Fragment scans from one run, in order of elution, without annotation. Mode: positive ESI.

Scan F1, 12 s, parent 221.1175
  218.9841|37
  202.9729|19
  200.9774|25
  190.9906|24
  184.9629|10
  183.9643|16
  182.9642|28
  172.9798|51
  164.9972|15
  163.9968|14
  162.9955|88
  154.9701|58
  146.9821|13
  144.9843|57
  140.9706|22
  138.9739|36
  136.9685|11
  135.0001|13
  128.9715|11
  127.9756|18
  126.9735|100
  116.9892|21
  110.9619|23
  110.0714|26
  109.9638|25
  108.9635|76
  98.9805|18
  80.9696|10

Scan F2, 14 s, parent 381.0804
  381.0806|100
  379.1258|20
  219.0270|13
  203.0431|12
  201.0212|8
  187.0425|5
  143.0199|6
  139.0590|6
  138.0567|49
  127.0397|5
  119.0158|6
  113.0086|5

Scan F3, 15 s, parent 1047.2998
  708.1890|3
  707.1872|15
  706.1880|26
  705.1848|100
  543.1324|8
  365.1068|5
  163.0613|2

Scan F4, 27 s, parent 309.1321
  309.1322|7
  307.1504|5
  251.1264|9
  237.1173|4
  153.0439|7
  152.0582|100
  145.1007|6
  137.0644|5
  136.0636|55
  135.0310|34
  123.0819|14
  110.0375|5
  109.0647|5
  107.0863|6
  97.0303|7
  95.0844|4
  81.0709|6

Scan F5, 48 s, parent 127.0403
  127.0403|100
  109.0290|17
  68.9994|5

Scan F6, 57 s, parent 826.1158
  623.0295|18
  622.0286|100
  209.0798|7
  206.1046|3
  205.0976|12
  189.0767|3
  188.0723|31
  146.0625|3

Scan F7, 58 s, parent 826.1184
  644.0104|2
  623.0283|17
  622.0284|100
  209.0803|6
  205.0986|15
  189.0748|6
  188.0727|40
  146.0603|3

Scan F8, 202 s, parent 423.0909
  249.1113|5
  237.1103|5
  233.0310|29
  225.1132|4
  209.0801|7
  192.0741|11
  191.0720|100
  190.9782|5
  163.0789|14
  119.0528|6

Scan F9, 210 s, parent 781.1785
  781.1808|100
  779.3676|3
  481.1542|5
  480.1453|10
  479.1385|66
  347.0986|8
  324.0190|4
  317.0825|3
  132.9886|4
  102.0556|4

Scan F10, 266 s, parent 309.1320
  309.1303|3
  307.1527|2
  245.1043|10
  230.0818|5
  218.0257|7
  179.0697|2
  173.0605|9
  157.0788|5
  157.0140|3
  156.0778|100
  156.0129|38
  155.0695|5
  154.0637|13
  141.0511|2
  127.0498|6
  126.0691|2
  123.0833|3
  109.0472|3
  108.0457|39
  92.0508|17

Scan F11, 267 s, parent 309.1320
  309.1347|6
  307.1505|6
  251.1292|5
  249.1081|3
  245.1077|9
  237.1110|3
  230.0745|3
  218.0222|11
  195.1026|3
  175.1139|3
  175.0313|3
  173.0986|3
  173.0619|8
  157.0845|3
  157.0495|5
  157.0182|4
  156.0785|100
  156.0133|38
  155.0724|8
  154.0609|6
  141.0578|5
  127.0506|4
  125.0601|6
  123.0819|5
  111.0815|4
  108.0465|33
  107.0849|5
  92.0515|13

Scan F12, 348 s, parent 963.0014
  889.4606|9
  835.4058|7
  809.4437|7
  660.2831|8
  599.3979|9
  508.1366|18
  507.1328|100
  500.2440|15
  491.2428|7
  489.1189|7
  445.1282|11
  442.3807|17
  441.3732|54
  424.3676|14
  423.3618|57
  405.3529|6
  331.0980|11
  217.1922|8
  207.1757|7
  203.1828|10
  189.1652|8
  163.1488|11
  163.0639|9
  147.0662|17
  145.0505|9
  141.0182|8
  129.0573|16
  85.0299|16

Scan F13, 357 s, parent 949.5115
  949.5076|100
  531.2495|3
  525.1454|9
  508.1356|8
  507.1321|26
  477.2276|3
  445.1397|6
  443.2243|4
  425.3836|3
  403.1951|5
  326.1681|4
  295.1627|3
  271.1142|3
  269.1346|5
  255.1224|4
  239.1291|4
  223.0971|3
  211.0975|5
  209.0853|4
  197.0793|4
  181.0841|3
  137.0596|5
  123.0406|4
  115.0755|3
  113.0606|3
  111.0828|4
  97.0661|5
  95.0863|3

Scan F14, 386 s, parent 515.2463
  351.1797|6
  267.1211|10
  255.1245|9
  239.1304|9
  237.1125|8
  223.0939|7
  211.0973|9
  209.0749|9
  197.0775|10
  195.1014|8
  193.0848|6
  184.0754|100
  181.0849|13
  179.0679|7
  165.0904|7
  165.0553|6
  139.0780|7
  138.0651|8
  137.0956|9
  137.0608|8
  125.0006|7
  123.0831|13
  123.0428|23
  121.0613|6
  113.0618|7
  111.0822|7
  99.0458|7
  97.0657|7

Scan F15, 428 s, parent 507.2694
  507.2668|83
  433.2296|12
  415.2209|20
  353.2676|5
  323.1433|5
  314.2804|18
  313.2744|74
  309.1605|5
  279.1200|7
  269.0432|9
  267.1227|5
  251.1286|7
  237.1113|6
  209.0797|12
  197.0790|5
  196.0073|5
  195.0045|100
  193.0897|6
  191.0706|10
  179.1152|7
  176.9935|74
  165.0540|6
  163.1114|5
  139.0766|8
  123.0819|10
  123.0429|13
  115.0374|6
  97.0681|9

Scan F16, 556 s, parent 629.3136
  385.1833|27
  381.1912|30
  369.1923|23
  341.1585|31
  329.1582|100
  327.1396|30
  325.1659|40
  325.1270|21
  323.1438|37
  311.1475|40
  295.1503|24
  267.1190|23
  255.1219|26
  253.1079|24
  251.1281|29
  237.1098|44
  223.0953|34
  211.0953|21
  209.0795|57
  197.0811|40
  195.1019|35
  183.0646|32
  181.0851|65
  137.0599|30
  123.0811|32
  123.0436|83
  115.0767|24
  97.0660|29

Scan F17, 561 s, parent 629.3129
  385.1855|30
  369.1884|31
  341.1538|29
  329.1587|100
  327.1393|25
  325.1631|32
  323.1467|34
  313.1653|41
  311.1473|23
  309.1677|25
  307.1526|27
  295.1535|39
  267.1200|27
  255.1220|51
  253.1056|40
  237.1092|43
  223.0920|22
  209.0803|42
  197.0803|33
  195.1005|40
  193.0845|24
  181.0851|62
  179.1053|24
  179.0683|25
  177.0912|31
  137.0589|52
  123.0805|23
  123.0430|71

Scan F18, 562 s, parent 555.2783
  555.2822|25
  553.2713|27
  351.1741|25
  313.1620|26
  311.1456|43
  309.1725|23
  309.1283|31
  295.1506|43
  295.1180|30
  267.1218|35
  255.1223|25
  253.1073|39
  249.1111|23
  237.1109|51
  235.1311|26
  223.0939|31
  221.1179|27
  209.0786|63
  197.0814|28
  195.1000|40
  193.0853|35
  181.0854|84
  179.1060|35
  165.0903|30
  137.0588|31
  123.0817|31
  123.0429|100
  97.0659|30

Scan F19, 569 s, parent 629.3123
  381.1885|27
  369.1919|24
  341.1571|38
  329.1580|83
  325.1609|27
  323.1449|27
  313.1620|23
  311.1497|36
  309.1668|21
  267.1224|27
  255.1215|53
  253.1071|29
  251.1267|23
  237.1110|52
  223.0952|27
  221.1160|22
  211.0970|28
  209.0801|49
  197.0814|50
  195.1017|41
  193.0862|30
  183.0641|30
  181.0845|65
  137.0589|52
  123.0823|45
  123.0430|100
  99.0472|20
  97.0652|21

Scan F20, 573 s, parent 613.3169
  613.3209|35
  341.1564|66
  329.1576|86
  327.1404|36
  325.1645|37
  323.1456|34
  313.1628|47
  311.1504|40
  309.1315|37
  295.1546|34
  293.1736|31
  293.1388|33
  255.1212|42
  237.1112|81
  235.1333|35
  223.0975|31
  211.0947|36
  209.0797|76
  197.0795|55
  195.1014|50
  193.0859|45
  183.0630|35
  181.0845|100
  177.0925|30
  139.0768|44
  137.0586|58
  123.0811|37
  123.0430|81

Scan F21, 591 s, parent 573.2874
  571.4669|80
  571.2896|26
  369.1915|27
  329.1577|100
  325.1660|27
  313.1652|53
  311.1469|35
  295.1547|34
  267.1213|42
  255.1217|62
  253.1419|36
  237.1105|30
  235.1304|33
  223.0946|32
  211.0943|37
  209.0793|34
  197.0806|78
  195.0998|48
  193.0850|32
  183.0666|40
  181.0848|85
  179.0691|29
  139.0760|38
  137.0971|37
  137.0597|64
  123.0827|63
  123.0431|92
  97.0668|39

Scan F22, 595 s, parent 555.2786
  553.3036|29
  553.2619|28
  329.1546|30
  313.1648|31
  311.1501|38
  309.1322|31
  295.1538|68
  295.1205|29
  293.1371|33
  267.1224|35
  255.1230|38
  253.1078|36
  251.1286|38
  237.1108|70
  235.1297|34
  209.0810|51
  197.0783|35
  195.1002|45
  193.0851|36
  183.0649|33
  181.0858|66
  179.1064|29
  179.0695|37
  177.0905|36
  137.0589|49
  123.0816|48
  123.0432|100
  97.0661|29

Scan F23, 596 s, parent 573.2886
  573.2953|28
  571.4692|72
  571.3028|34
  329.1592|100
  325.1630|32
  313.1637|47
  311.1490|33
  269.1352|40
  267.1219|47
  255.1205|81
  253.1046|33
  237.1104|35
  235.1332|27
  223.0968|28
  209.0812|57
  197.0790|85
  195.1001|42
  193.0841|29
  183.0652|30
  181.0855|89
  179.0695|31
  169.0866|27
  153.0932|27
  137.0586|59
  125.0225|27
  123.0819|44
  123.0433|75
  97.0658|48

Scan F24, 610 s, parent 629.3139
  369.1930|22
  341.1596|37
  329.1581|100
  327.1442|21
  325.1627|34
  323.1508|27
  313.1647|32
  311.1480|20
  295.1530|22
  271.1184|21
  267.1219|21
  255.1242|48
  237.1101|40
  223.0963|31
  221.1178|22
  209.0807|43
  197.0806|43
  195.1010|43
  193.0865|25
  183.0630|19
  181.0841|46
  179.0698|20
  137.0583|39
  123.0810|31
  123.0434|59
  121.0640|19
  113.0610|20
  99.0452|20

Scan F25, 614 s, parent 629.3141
  341.1568|38
  329.1585|100
  327.1431|31
  325.1638|19
  323.1512|41
  313.1644|49
  311.1481|26
  295.1522|24
  293.1423|20
  279.1234|18
  267.1212|34
  255.1211|56
  251.1276|28
  237.1120|35
  235.1322|21
  223.0932|29
  209.0799|62
  197.0811|46
  195.1009|41
  193.0843|27
  183.0641|25
  181.0852|73
  179.1080|28
  165.0916|19
  137.0587|39
  123.0820|39
  123.0431|74
  111.0821|31

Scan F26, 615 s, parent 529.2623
  529.2593|32
  527.4442|48
  339.1771|26
  325.1611|27
  295.1539|24
  283.1176|22
  267.1214|55
  255.1218|43
  237.1107|32
  235.1288|31
  223.0956|39
  209.0814|51
  197.0805|53
  195.1006|41
  193.0859|48
  183.0646|25
  181.0854|68
  169.0882|27
  139.0753|31
  137.0969|33
  137.0593|42
  123.1180|33
  123.0825|51
  123.0428|100
  111.0817|27
  109.1035|23
  99.0460|23
  97.0669|24

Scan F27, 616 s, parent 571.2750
  329.1584|51
  325.1650|34
  313.1654|44
  311.1458|37
  295.1564|22
  283.1169|23
  281.1355|29
  269.1396|22
  267.1220|32
  255.1219|46
  253.1415|30
  253.1064|35
  251.1264|28
  237.1090|51
  235.1321|30
  223.0938|26
  209.0799|49
  197.0795|66
  195.1011|50
  193.0862|35
  183.0645|24
  181.0852|78
  179.0687|29
  139.0759|30
  137.0596|75
  123.0824|57
  123.0426|100
  95.0884|22

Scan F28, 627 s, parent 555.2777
  555.2792|27
  553.2956|32
  553.2615|31
  313.1647|28
  311.1491|27
  309.1329|26
  295.1524|46
  295.1184|38
  283.1214|28
  267.1220|28
  255.1236|26
  253.1079|36
  251.1286|34
  239.0912|30
  237.1124|94
  223.0967|35
  209.0792|51
  197.0788|48
  195.1010|64
  193.0855|42
  181.0857|83
  179.1060|63
  179.0688|57
  139.0780|28
  137.0587|43
  123.1185|29
  123.0813|86
  123.0427|100

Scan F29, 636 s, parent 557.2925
  557.2875|25
  555.3021|30
  313.1650|30
  311.1484|40
  295.1578|29
  295.1151|37
  293.1725|28
  267.1229|29
  255.1219|44
  253.1425|31
  251.1261|25
  237.1116|51
  223.0943|27
  211.0941|26
  209.0804|37
  197.0793|60
  195.1000|74
  181.0853|58
  179.1066|41
  177.0918|32
  139.0766|33
  137.0591|53
  124.0873|42
  123.0823|100
  123.0437|99
  121.0649|30
  99.0466|26
  97.0656|31

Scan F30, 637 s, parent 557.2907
  557.2971|33
  329.1613|28
  313.1695|29
  311.1473|30
  295.1510|22
  255.1225|31
  253.1060|29
  237.1110|40
  235.1304|31
  223.0950|35
  221.1147|26
  209.0801|42
  197.0791|29
  195.1010|60
  193.0826|23
  183.0639|32
  181.0856|73
  179.1056|32
  179.0705|27
  153.0544|29
  139.0756|32
  137.0582|33
  124.0882|49
  123.0820|100
  123.0434|85
  121.0643|28
  109.1015|22
  97.0666|23

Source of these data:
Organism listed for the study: Homo sapiens
Acquired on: maXis II
Study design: A demonstration dataset of food samples (meats, citrus, legumes, lettuces) plus NIST reference samples, analysed by LC-MS for foodomics. The runs cover different foods and no treatment design.
Sample: food description: DAGBANTUYA; material: cowpea
Data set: Foodomics - Workshop Dataset
